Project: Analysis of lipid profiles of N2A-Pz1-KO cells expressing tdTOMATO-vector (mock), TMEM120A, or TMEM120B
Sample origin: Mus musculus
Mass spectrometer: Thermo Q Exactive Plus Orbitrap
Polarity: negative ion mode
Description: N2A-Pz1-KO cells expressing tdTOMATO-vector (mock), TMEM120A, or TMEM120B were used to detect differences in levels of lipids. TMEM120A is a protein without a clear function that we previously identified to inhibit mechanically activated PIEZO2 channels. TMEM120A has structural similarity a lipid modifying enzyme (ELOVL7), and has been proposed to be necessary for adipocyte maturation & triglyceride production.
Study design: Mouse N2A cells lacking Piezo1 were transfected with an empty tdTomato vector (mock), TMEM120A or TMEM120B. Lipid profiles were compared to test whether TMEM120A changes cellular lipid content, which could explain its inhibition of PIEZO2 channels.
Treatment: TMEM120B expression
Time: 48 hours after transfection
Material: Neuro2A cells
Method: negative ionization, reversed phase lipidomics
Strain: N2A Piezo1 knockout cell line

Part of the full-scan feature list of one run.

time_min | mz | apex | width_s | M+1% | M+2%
15.52 | 766.7319 | 6.2e4 | 10 | 45 | -
15.53 | 716.6056 | 8.6e4 | 9 | - | -
15.53 | 788.9775 | 5.2e4 | 40 | - | -
15.54 | 885.9039 | 6.3e4 | 12 | 72 | -
15.54 | 1048.7974 | 5.3e4 | 16 | 62 | -
15.54 | 717.5982 | 5.3e4 | 9 | 51 | -
15.54 | 769.6426 | 5.1e4 | 10 | - | -
15.55 | 742.6211 | 1.6e5 | 10 | 32 | -
15.55 | 633.6557 | 1.5e5 | 22 | - | -
15.55 | 801.6635 | 1.1e5 | 9 | 57 | -
15.55 | 810.7578 | 6.6e4 | 13 | - | -
15.55 | 1068.7872 | 5.7e4 | 16 | - | -
15.57 | 715.6023 | 1.5e5 | 9 | - | -
15.57 | 257.2397 | 1.0e5 | 2 | - | -
15.58 | 741.6179 | 1.2e5 | 10 | - | -
15.58 | 768.6386 | 1.2e5 | 9 | - | -
15.58 | 827.6789 | 9.1e4 | 10 | 59 | -
15.58 | 697.6368 | 9.5e4 | 10 | 49 | -
15.58 | 699.6079 | 5.2e4 | 12 | - | -
15.59 | 863.6963 | 1.2e5 | 10 | 72 | 23
15.60 | 791.6794 | 2.4e5 | 11 | 58 | -
15.60 | 803.6729 | 7.4e4 | 9 | 55 | -
15.61 | 507.5144 | 8.6e4 | 11 | - | -
15.61 | 673.5925 | 7.2e4 | 12 | 49 | -
15.62 | 765.7732 | 4.8e4 | 13 | 55 | -
15.63 | 257.2398 | 1.1e5 | 5 | - | -
15.63 | 723.6521 | 9.3e4 | 13 | 54 | -
15.64 | 1038.8136 | 6.3e4 | 15 | - | -
15.64 | 793.6164 | 6.0e4 | 10 | 69 | -
15.65 | 467.2439 | 1.9e5 | 453 | - | -
15.65 | 645.6556 | 9.5e4 | 14 | - | -
15.65 | 559.5461 | 5.1e4 | 10 | - | -
15.66 | 753.6644 | 6.8e4 | 10 | - | -
15.66 | 289.0342 | 4.8e4 | 90 | - | -
15.67 | 844.7803 | 9.9e4 | 10 | - | -
15.68 | 818.7627 | 2.0e5 | 11 | - | -
15.68 | 648.6746 | 8.8e4 | 15 | - | -
15.69 | 663.6934 | 5.3e4 | 13 | - | -
15.70 | 845.7836 | 6.0e4 | 10 | - | -
15.70 | 646.6589 | 4.8e4 | 12 | - | -
15.71 | 647.6713 | 2.0e5 | 15 | - | -
15.71 | 775.6155 | 1.2e5 | 52 | 55 | -
15.72 | 661.6868 | 3.0e5 | 16 | - | -
15.72 | 819.7660 | 1.3e5 | 10 | - | -
15.73 | 659.6710 | 1.5e5 | 15 | 52 | -
15.74 | 1015.8175 | 2.4e5 | 17 | 33 | -
15.75 | 662.6900 | 1.5e5 | 15 | - | -
15.77 | 1041.8326 | 2.5e5 | 19 | - | -
15.77 | 927.9501 | 4.7e4 | 12 | - | -
15.78 | 675.7041 | 1.0e5 | 24 | - | -
15.78 | 1102.8461 | 4.8e4 | 14 | 52 | -
15.78 | 1018.7915 | 4.7e4 | 16 | - | -
15.78 | 1016.7857 | 4.6e4 | 20 | - | -
15.79 | 1043.8041 | 6.0e4 | 18 | - | -
15.79 | 829.6944 | 5.0e4 | 11 | 51 | -
15.81 | 743.6336 | 8.2e4 | 10 | 51 | 36
15.82 | 1040.8291 | 3.7e5 | 18 | - | -
15.82 | 770.6543 | 8.1e4 | 10 | 33 | -
15.83 | 1017.7885 | 7.5e4 | 18 | - | -
15.83 | 725.6677 | 6.5e4 | 9 | - | -
15.83 | 769.6512 | 5.0e4 | 9 | - | -
15.83 | 676.7075 | 5.6e4 | 23 | - | -
15.84 | 1113.5998 | 7.3e4 | 10 | - | -
15.84 | 271.2279 | 5.1e4 | 198 | - | -
15.85 | 1066.8470 | 7.0e4 | 15 | 83 | -
15.88 | 819.7103 | 9.6e4 | 12 | 54 | -
15.88 | 297.2434 | 9.2e4 | 446 | - | -
15.89 | 286.0391 | 4.8e4 | 8 | - | -
15.90 | 846.7959 | 1.5e5 | 10 | 60 | -
15.90 | 561.5617 | 1.2e5 | 10 | 44 | -
15.90 | 277.1446 | 4.6e4 | 185 | - | -
15.93 | 897.7795 | 8.5e4 | 10 | 68 | -
15.95 | 257.2398 | 1.1e5 | 15 | - | -
15.95 | 687.7039 | 5.3e4 | 16 | - | -
15.96 | 937.7736 | 1.8e5 | 11 | - | -
15.96 | 689.7197 | 1.2e5 | 17 | 48 | 18
15.97 | 923.7947 | 8.5e4 | 11 | 73 | -
15.98 | 938.7771 | 1.1e5 | 12 | 35 | -
15.99 | 701.7194 | 7.7e4 | 16 | 57 | -
16.03 | 703.7352 | 1.8e5 | 15 | 53 | -
16.03 | 1045.8192 | 7.1e4 | 18 | - | -
16.03 | 286.0391 | 4.8e4 | 7 | - | -
16.04 | 1042.8447 | 2.3e5 | 19 | 65 | -
16.05 | 1068.8625 | 3.1e5 | 19 | 71 | 26
16.05 | 1044.8146 | 5.0e4 | 16 | - | -
16.06 | 796.7141 | 6.1e4 | 10 | - | -
16.07 | 1071.8370 | 5.5e4 | 16 | - | -
16.09 | 821.7259 | 2.4e5 | 10 | - | -
16.10 | 1053.8879 | 8.5e4 | 11 | 76 | 31
16.10 | 1094.8775 | 4.9e4 | 17 | - | -
16.10 | 823.7326 | 4.8e4 | 10 | - | -
16.12 | 795.7109 | 1.2e5 | 11 | - | -
16.12 | 286.0391 | 5.0e4 | 5 | - | -
16.13 | 822.7293 | 1.4e5 | 10 | - | -
16.14 | 847.7433 | 1.0e5 | 9 | 63 | 21
16.15 | 717.7506 | 7.2e4 | 26 | 57 | -
16.15 | 286.0389 | 5.5e4 | 5 | - | -
16.18 | 215.0925 | 4.9e4 | 171 | - | -
16.18 | 874.8267 | 4.7e4 | 9 | 67 | -
16.20 | 925.8104 | 1.4e5 | 10 | - | -
16.22 | 968.7814 | 6.1e4 | 12 | - | -
16.23 | 926.8137 | 8.6e4 | 10 | 49 | -
16.26 | 952.8314 | 1.1e5 | 11 | - | -
16.26 | 941.7631 | 5.8e4 | 12 | - | -
16.27 | 926.8567 | 5.3e4 | 10 | - | -
16.27 | 299.2016 | 5.2e4 | 206 | - | -
16.28 | 731.7661 | 9.0e4 | 15 | 57 | -
16.28 | 951.8279 | 1.5e5 | 10 | - | -
16.29 | 286.0391 | 5.8e4 | 10 | - | -
16.29 | 977.8429 | 4.9e4 | 10 | 74 | -
16.30 | 746.7848 | 7.0e4 | 19 | - | -
16.31 | 743.7657 | 6.4e4 | 15 | 56 | -
16.34 | 745.7816 | 1.2e5 | 17 | - | -
16.34 | 1071.8811 | 4.7e4 | 19 | - | -
16.37 | 825.7128 | 6.3e4 | 9 | 48 | -
16.37 | 343.2853 | 5.5e4 | 271 | - | -
16.38 | 849.7591 | 3.5e5 | 11 | - | -
16.38 | 1096.8931 | 6.3e4 | 20 | 94 | 36
16.41 | 850.7625 | 2.3e5 | 11 | 30 | 10
16.41 | 852.7336 | 4.9e4 | 11 | 51 | -
16.44 | 286.0391 | 6.4e4 | 10 | - | -
16.46 | 875.7744 | 1.7e5 | 11 | 66 | -
16.46 | 417.3221 | 9.6e4 | 275 | - | -
16.47 | 759.7991 | 4.5e4 | 30 | - | -
16.48 | 902.8578 | 4.7e4 | 8 | 68 | -
16.51 | 994.8412 | 2.7e5 | 12 | 36 | -
16.53 | 928.8728 | 1.4e5 | 11 | 67 | 22
16.53 | 954.8898 | 5.5e4 | 10 | - | -
16.54 | 993.8378 | 3.7e5 | 13 | - | -
16.54 | 953.8438 | 1.2e5 | 9 | 68 | 24
16.54 | 996.8125 | 5.2e4 | 11 | - | -
16.54 | 969.7940 | 4.6e4 | 13 | 77 | 59
16.56 | 979.8589 | 1.1e5 | 12 | 68 | 24
16.60 | 788.8334 | 4.8e4 | 18 | - | -
16.62 | 787.8302 | 8.5e4 | 20 | - | -
16.62 | 286.0391 | 7.1e4 | 3 | - | -
16.66 | 285.2711 | 1.4e5 | 220 | - | -
16.66 | 286.0391 | 7.1e4 | 4 | - | -
16.66 | 773.8149 | 5.1e4 | 18 | - | -
16.71 | 228.2050 | 5.0e4 | 213 | - | -
16.72 | 877.7899 | 3.0e5 | 11 | - | -
16.72 | 879.7965 | 5.9e4 | 10 | - | -
16.74 | 878.7934 | 2.0e5 | 11 | - | -
16.75 | 286.0390 | 6.8e4 | 4 | - | -
16.76 | 903.8051 | 1.4e5 | 11 | 76 | 26
16.77 | 277.1809 | 2.4e5 | 447 | - | -
16.80 | 930.8884 | 7.2e4 | 11 | 76 | 29
16.81 | 286.0390 | 6.5e4 | 4 | - | -
16.82 | 956.9057 | 8.6e4 | 10 | 59 | -
16.86 | 1021.8684 | 1.0e5 | 15 | 80 | -
16.87 | 981.8744 | 4.9e4 | 11 | - | -
16.89 | 242.2208 | 5.1e4 | 187 | - | -
16.98 | 389.2908 | 6.4e4 | 217 | 25 | -
16.98 | 480.3265 | 4.9e4 | 95 | - | -
16.99 | 429.0540 | 5.9e4 | 30 | - | -
17.01 | 829.8765 | 5.9e4 | 20 | - | -
17.02 | 292.0250 | 1.3e5 | 428 | - | -
17.02 | 286.0391 | 7.8e4 | 11 | - | -
17.03 | 211.0976 | 6.5e4 | 185 | - | -
17.04 | 350.1253 | 7.7e4 | 88 | - | -
17.05 | 429.0524 | 6.8e4 | 15 | - | -
17.08 | 905.8208 | 6.3e4 | 10 | 72 | -
17.14 | 270.2520 | 6.7e4 | 257 | - | -
17.16 | 286.0391 | 9.3e4 | 7 | - | -
17.18 | 239.1290 | 9.9e4 | 41 | 20 | -
17.21 | 340.2031 | 1.2e5 | 432 | - | -
17.24 | 286.0390 | 8.4e4 | 4 | - | -
17.25 | 429.0535 | 7.0e4 | 17 | - | -
17.26 | 257.2399 | 1.2e5 | 201 | - | -
17.30 | 344.0917 | 7.7e4 | 273 | - | -
17.30 | 201.1133 | 5.1e4 | 186 | - | -
17.31 | 479.3229 | 1.6e5 | 402 | - | -
17.31 | 286.0390 | 8.9e4 | 5 | - | -
17.37 | 429.0523 | 6.2e4 | 19 | 38 | -
17.37 | 1053.8876 | 6.1e4 | 8 | 74 | -
17.39 | 286.0390 | 9.1e4 | 5 | - | -
17.39 | 239.1290 | 8.8e4 | 7 | - | -
17.41 | 266.0515 | 2.1e5 | 315 | - | -
17.42 | 283.1039 | 4.9e4 | 172 | - | -
17.42 | 324.1791 | 4.8e4 | 27 | - | -
17.43 | 261.0668 | 4.7e4 | 14 | - | -
17.43 | 919.9031 | 1.1e5 | 12 | - | -
17.44 | 345.0845 | 5.6e4 | 130 | - | -
17.45 | 291.9887 | 5.9e4 | 190 | - | -
17.45 | 341.2227 | 4.9e4 | 18 | 29 | 35
17.45 | 246.0384 | 4.6e4 | 22 | - | -
17.46 | 399.2516 | 1.2e5 | 16 | 26 | -
17.46 | 594.9634 | 7.0e4 | 330 | - | -
17.47 | 315.0565 | 1.8e5 | 402 | - | -
17.47 | 286.0390 | 7.6e4 | 2 | - | -
17.47 | 342.0914 | 7.5e4 | 301 | - | -
17.47 | 243.1795 | 6.1e4 | 166 | - | -
17.48 | 858.8795 | 2.0e5 | 11 | 61 | 21
17.48 | 918.8997 | 1.7e5 | 11 | - | -
17.49 | 427.2829 | 1.0e5 | 292 | 27 | -
17.49 | 340.2104 | 9.3e4 | 16 | 19 | -
17.50 | 368.2417 | 1.1e5 | 15 | - | -
17.50 | 341.0923 | 8.2e4 | 404 | - | -
17.50 | 239.0957 | 7.2e4 | 131 | - | -
17.50 | 200.9974 | 5.1e4 | 211 | - | -
17.51 | 313.1915 | 4.7e4 | 13 | - | -
17.52 | 242.1763 | 3.8e5 | 275 | - | -
17.53 | 343.1240 | 1.4e5 | 410 | - | -
17.53 | 239.1289 | 8.8e4 | 9 | - | -
17.56 | 315.0928 | 9.6e4 | 400 | - | -
17.56 | 286.0390 | 8.9e4 | 4 | - | -
17.58 | 233.1031 | 5.5e4 | 200 | - | -
17.62 | 429.0539 | 7.2e4 | 16 | - | -
17.68 | 286.0390 | 8.8e4 | 6 | - | -
17.69 | 429.0532 | 6.9e4 | 3 | - | -
17.73 | 286.0390 | 9.3e4 | 5 | - | -
17.74 | 315.2540 | 6.6e4 | 228 | - | -
17.77 | 239.1290 | 8.8e4 | 4 | - | -
17.83 | 429.0540 | 7.7e4 | 14 | - | -
17.85 | 286.0390 | 9.5e4 | 6 | - | -
17.94 | 429.0538 | 8.0e4 | 3 | - | -
17.94 | 227.1653 | 5.1e4 | 53 | - | -
17.94 | 278.1843 | 4.7e4 | 216 | - | -
17.96 | 239.0956 | 5.5e4 | 10 | - | -
17.97 | 239.1290 | 8.9e4 | 16 | - | -
18.01 | 286.0390 | 1.1e5 | 10 | - | -
18.07 | 286.0390 | 1.0e5 | 3 | - | -
18.07 | 257.0146 | 5.0e4 | 287 | - | -
18.08 | 429.0541 | 1.0e5 | 10 | - | -
18.09 | 239.1290 | 7.6e4 | 5 | - | -
18.15 | 286.0390 | 1.0e5 | 4 | - | -
18.15 | 239.0956 | 5.7e4 | 22 | - | -
18.19 | 429.0539 | 9.8e4 | 5 | - | -
18.34 | 429.0540 | 9.5e4 | 10 | - | -
18.45 | 396.1461 | 5.5e4 | 268 | - | -
18.46 | 239.0956 | 5.5e4 | 7 | - | -
18.54 | 429.0542 | 1.1e5 | 15 | - | -
18.58 | 318.9497 | 4.7e4 | 267 | - | -
18.58 | 286.0390 | 1.2e5 | 14 | - | -
18.59 | 239.1289 | 8.3e4 | 2 | - | -
18.60 | 405.3009 | 5.6e4 | 228 | - | -
18.61 | 217.0286 | 5.5e4 | 187 | - | -
18.67 | 239.1289 | 7.7e4 | 5 | - | -
18.68 | 286.0390 | 1.2e5 | 9 | - | -
18.73 | 239.1290 | 7.8e4 | 6 | - | -
18.90 | 239.1290 | 7.7e4 | 9 | - | -
18.93 | 429.0543 | 1.2e5 | 30 | - | -
18.93 | 343.0512 | 4.8e4 | 102 | - | -
19.02 | 239.1289 | 8.1e4 | 6 | - | -
19.09 | 239.1289 | 8.3e4 | 14 | - | -
19.09 | 239.0957 | 6.0e4 | 39 | - | -
19.12 | 286.0390 | 1.3e5 | 31 | - | -
19.28 | 239.0956 | 5.6e4 | 9 | - | -
19.32 | 239.1289 | 7.5e4 | 5 | - | -
19.37 | 239.0956 | 5.5e4 | 9 | - | -
19.38 | 432.0289 | 5.2e4 | 194 | - | -
19.42 | 257.2399 | 9.0e4 | 38 | - | -
19.44 | 286.0390 | 1.3e5 | 11 | - | -
19.58 | 239.1289 | 7.1e4 | 4 | - | -
19.65 | 239.1289 | 7.1e4 | 5 | - | -
19.73 | 239.1289 | 7.4e4 | 3 | - | -
19.73 | 426.9944 | 4.6e4 | 185 | - | -
19.80 | 239.0956 | 6.2e4 | 15 | - | -
19.83 | 286.0390 | 1.4e5 | 24 | - | -
19.88 | 405.0099 | 5.8e4 | 244 | - | -
19.89 | 286.0390 | 1.4e5 | 9 | - | -
19.91 | 420.2423 | 4.9e4 | 171 | - | -
20.01 | 239.0956 | 5.8e4 | 7 | - | -
20.03 | 257.2398 | 9.6e4 | 20 | - | -
20.03 | 239.1290 | 6.6e4 | 19 | - | -
20.05 | 344.9911 | 6.3e4 | 263 | - | -
20.06 | 293.1792 | 6.4e4 | 205 | - | -
20.07 | 286.0390 | 1.4e5 | 18 | - | -
20.08 | 393.1716 | 1.3e5 | 271 | - | -
20.11 | 239.0956 | 5.2e4 | 12 | - | -
20.15 | 239.1289 | 6.2e4 | 3 | - | -
20.18 | 347.0511 | 3.3e5 | 267 | - | -
20.25 | 239.1289 | 6.9e4 | 9 | - | -
20.26 | 407.1873 | 1.1e5 | 273 | - | -
20.28 | 239.0955 | 5.0e4 | 4 | - | -
20.28 | 323.0068 | 4.6e4 | 80 | - | -
20.32 | 410.1618 | 5.8e4 | 36 | - | -
20.33 | 286.0390 | 1.2e5 | 4 | - | -
20.36 | 239.1289 | 6.4e4 | 4 | - | -
20.37 | 205.0368 | 5.3e4 | 303 | - | -
20.37 | 351.2515 | 4.6e4 | 18 | - | -
20.39 | 239.1289 | 6.1e4 | 3 | - | -
20.43 | 286.0390 | 1.6e5 | 16 | 9 | -
20.47 | 239.1289 | 6.8e4 | 7 | - | -
20.49 | 366.2705 | 1.3e5 | 299 | - | -
20.58 | 239.1289 | 6.1e4 | 7 | - | -
20.62 | 392.9751 | 4.9e4 | 91 | - | -
20.63 | 338.2393 | 1.3e5 | 349 | - | -
20.64 | 286.0389 | 1.2e5 | 3 | - | -
20.66 | 257.2399 | 8.1e4 | 25 | - | -
20.66 | 345.9686 | 7.6e4 | 248 | - | -
20.66 | 379.1560 | 5.2e4 | 263 | - | -
20.67 | 239.0956 | 6.1e4 | 22 | - | -
20.68 | 348.0545 | 6.8e4 | 231 | - | -
20.70 | 286.0390 | 1.4e5 | 3 | - | -
20.70 | 424.9973 | 1.2e5 | 257 | - | -
20.72 | 347.1508 | 1.0e5 | 272 | 18 | -
20.73 | 487.0128 | 4.6e4 | 77 | - | -
20.75 | 239.1289 | 6.8e4 | 7 | - | -
20.78 | 286.0390 | 1.5e5 | 10 | - | -
20.81 | 257.2398 | 8.5e4 | 12 | - | -
20.82 | 511.0571 | 8.4e4 | 251 | - | -
20.82 | 421.2031 | 6.8e4 | 267 | 22 | -
20.82 | 216.9922 | 5.1e4 | 64 | - | -
20.85 | 509.2858 | 6.7e4 | 194 | - | -
20.88 | 239.0955 | 5.4e4 | 5 | - | -
20.93 | 239.1289 | 6.7e4 | 7 | - | -
20.94 | 286.0390 | 1.4e5 | 7 | - | -
21.00 | 257.2398 | 8.8e4 | 31 | - | -
21.02 | 239.1289 | 7.7e4 | 10 | - | -
21.03 | 262.9881 | 5.0e4 | 247 | - | -
21.07 | 481.2546 | 8.4e4 | 235 | - | -
21.10 | 219.0065 | 5.9e4 | 185 | - | -
21.17 | 342.9941 | 1.8e5 | 275 | - | -
21.22 | 260.9911 | 1.4e5 | 273 | - | -
21.22 | 239.0955 | 5.5e4 | 9 | - | -
21.25 | 239.1289 | 7.6e4 | 11 | - | -
21.26 | 419.2390 | 2.0e5 | 265 | - | -
21.26 | 429.0547 | 1.4e5 | 175 | - | -
21.27 | 241.2173 | 1.7e5 | 49 | - | -
21.31 | 475.1746 | 4.6e4 | 46 | - | -
21.32 | 204.0000 | 5.5e4 | 110 | - | -
21.34 | 239.0956 | 5.4e4 | 11 | - | -
21.36 | 509.9746 | 5.0e4 | 196 | - | -
21.37 | 286.0390 | 1.5e5 | 28 | - | -
21.39 | 705.9215 | 5.0e4 | 55 | - | -
21.42 | 239.1289 | 6.5e4 | 7 | - | -
21.47 | 344.0916 | 7.3e4 | 107 | - | -
21.49 | 286.0390 | 1.4e5 | 8 | 13 | -
21.51 | 447.2703 | 1.6e5 | 261 | - | -
21.52 | 370.0131 | 1.7e5 | 251 | - | -
21.53 | 239.1289 | 6.4e4 | 8 | - | -
21.58 | 257.2398 | 8.0e4 | 15 | - | -
21.61 | 288.0101 | 1.9e5 | 268 | - | -
21.61 | 234.9758 | 7.7e4 | 305 | - | -
21.62 | 263.9656 | 4.8e4 | 42 | - | -
21.65 | 239.0956 | 6.2e4 | 22 | - | -
21.68 | 239.1289 | 6.2e4 | 6 | - | -
21.70 | 263.0410 | 1.3e5 | 168 | - | -
21.71 | 202.0264 | 2.0e5 | 32 | - | -
21.71 | 286.0390 | 1.4e5 | 17 | - | -
21.72 | 593.0603 | 5.2e4 | 108 | - | -
21.73 | 239.1289 | 6.2e4 | 5 | - | -
21.75 | 257.2398 | 8.0e4 | 3 | - | -
21.86 | 427.0473 | 6.4e4 | 93 | - | -
21.86 | 283.9530 | 5.6e4 | 105 | - | -
21.90 | 345.0440 | 1.1e5 | 142 | 15 | -
21.90 | 239.1289 | 6.4e4 | 12 | - | -
21.93 | 239.0955 | 5.3e4 | 6 | - | -
21.94 | 452.0162 | 1.2e5 | 227 | - | -
21.96 | 365.9561 | 9.9e4 | 214 | - | -
21.96 | 427.9718 | 7.7e4 | 197 | - | -
22.01 | 338.9371 | 4.8e4 | 61 | - | -
22.03 | 286.0391 | 1.3e5 | 15 | - | -
22.03 | 368.0420 | 1.0e5 | 234 | - | -
22.03 | 447.9592 | 6.1e4 | 28 | - | -
22.03 | 239.1290 | 5.2e4 | 15 | - | -
22.03 | 203.0233 | 2.3e5 | 170 | 10 | -
22.03 | 519.1489 | 1.1e5 | 17 | - | -
22.03 | 507.0001 | 8.8e4 | 35 | 23 | -
22.03 | 271.0200 | 7.0e4 | 201 | - | -
22.03 | 534.0189 | 6.9e4 | 196 | - | -
22.04 | 498.1706 | 5.9e4 | 15 | - | -
22.04 | 529.2731 | 5.5e4 | 198 | - | -
22.06 | 501.2419 | 7.0e4 | 150 | 31 | -
22.06 | 248.0801 | 4.7e4 | 7 | - | -
22.07 | 497.1671 | 2.1e5 | 18 | - | -
22.07 | 227.2017 | 1.1e5 | 15 | - | -
22.07 | 299.0060 | 7.8e4 | 7 | - | -
22.07 | 483.1515 | 5.5e4 | 17 | - | -
22.08 | 589.0034 | 5.7e4 | 11 | - | -
22.09 | 348.9659 | 8.8e4 | 13 | - | -
22.09 | 353.0230 | 1.0e5 | 24 | - | -
22.09 | 266.9630 | 5.1e4 | 17 | - | -
22.10 | 209.0043 | 1.5e5 | 7 | - | -
22.11 | 457.9880 | 6.5e4 | 13 | - | -
22.13 | 390.0005 | 3.1e5 | 21 | - | -
22.13 | 450.0451 | 8.0e4 | 16 | - | -
22.13 | 512.9719 | 7.3e4 | 10 | - | -
22.14 | 517.0289 | 1.0e5 | 9 | 22 | -
22.16 | 531.0445 | 3.5e5 | 13 | - | -
22.16 | 307.9975 | 2.5e5 | 166 | 10 | -
22.16 | 282.9757 | 1.1e5 | 22 | - | -
22.16 | 599.0321 | 9.8e4 | 10 | - | -
22.16 | 430.9690 | 8.8e4 | 11 | - | -
22.16 | 614.0518 | 6.8e4 | 12 | - | -
22.16 | 676.9801 | 6.7e4 | 12 | - | -
22.16 | 763.0411 | 6.6e4 | 11 | - | -
22.16 | 539.9907 | 5.9e4 | 12 | - | -
22.16 | 758.9845 | 4.8e4 | 9 | - | -
22.16 | 777.0566 | 1.1e5 | 11 | 28 | -
22.16 | 375.9849 | 6.3e4 | 16 | - | -
22.16 | 621.9943 | 5.0e4 | 9 | - | -
22.16 | 565.1363 | 4.8e4 | 12 | - | -
22.16 | 784.0314 | 4.5e4 | 9 | - | -
22.17 | 431.3369 | 1.2e5 | 11 | - | -
22.17 | 435.0261 | 1.0e5 | 13 | - | -
22.17 | 446.9818 | 9.5e4 | 13 | - | -
22.17 | 594.9751 | 6.2e4 | 11 | - | -
22.18 | 280.9786 | 3.5e5 | 21 | - | -
